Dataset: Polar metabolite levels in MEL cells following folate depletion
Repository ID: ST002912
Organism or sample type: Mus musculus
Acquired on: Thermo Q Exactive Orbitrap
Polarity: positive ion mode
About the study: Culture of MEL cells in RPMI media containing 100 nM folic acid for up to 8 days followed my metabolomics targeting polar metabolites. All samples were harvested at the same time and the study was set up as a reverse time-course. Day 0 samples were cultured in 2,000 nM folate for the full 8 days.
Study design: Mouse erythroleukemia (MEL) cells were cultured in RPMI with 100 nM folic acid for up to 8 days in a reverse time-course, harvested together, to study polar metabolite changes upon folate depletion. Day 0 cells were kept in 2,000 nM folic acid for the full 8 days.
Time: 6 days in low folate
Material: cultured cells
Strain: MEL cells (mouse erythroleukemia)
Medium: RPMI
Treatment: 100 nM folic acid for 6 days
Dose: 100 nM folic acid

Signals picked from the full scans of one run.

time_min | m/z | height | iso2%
3.01 | 187.054 | 6.8e5 | -
3.01 | 174.055 | 1.6e5 | -
3.01 | 348.326 | 1.0e5 | -
3.01 | 186.196 | 1.0e5 | -
3.01 | 155.081 | 8.3e4 | -
3.01 | 130.050 | 5.8e4 | -
3.01 | 242.175 | 5.4e4 | -
3.01 | 627.533 | 5.2e4 | -
3.01 | 284.295 | 5.1e4 | -
3.04 | 129.075 | 3.6e5 | -
3.04 | 83.060 | 1.9e5 | -
3.04 | 286.310 | 1.2e5 | -
3.04 | 148.025 | 9.7e4 | -
3.04 | 143.040 | 6.6e4 | -
3.04 | 228.123 | 6.5e4 | -
3.06 | 178.123 | 3.4e5 | -
3.06 | 124.052 | 1.8e5 | -
3.06 | 166.086 | 6.3e4 | -
3.06 | 196.154 | 5.5e4 | -
3.08 | 123.060 | 1.4e5 | -
3.08 | 275.106 | 1.2e5 | -
3.08 | 462.190 | 5.7e4 | -
3.11 | 167.093 | 4.6e5 | -
3.11 | 680.479 | 1.2e5 | -
3.11 | 90.055 | 6.4e4 | -
3.11 | 320.163 | 5.8e4 | -
3.11 | 614.483 | 5.6e4 | -
3.13 | 223.117 | 1.8e5 | -
3.13 | 245.099 | 1.5e5 | -
3.13 | 246.170 | 9.7e4 | -
3.16 | 127.087 | 9.1e4 | -
3.16 | 450.226 | 7.1e4 | -
3.16 | 159.169 | 6.6e4 | -
3.16 | 158.137 | 6.1e4 | -
3.18 | 319.128 | 2.6e5 | -
3.18 | 357.059 | 1.8e5 | -
3.18 | 252.109 | 1.2e5 | -
3.18 | 188.128 | 1.1e5 | -
3.18 | 357.069 | 9.8e4 | -
3.18 | 253.128 | 7.9e4 | -
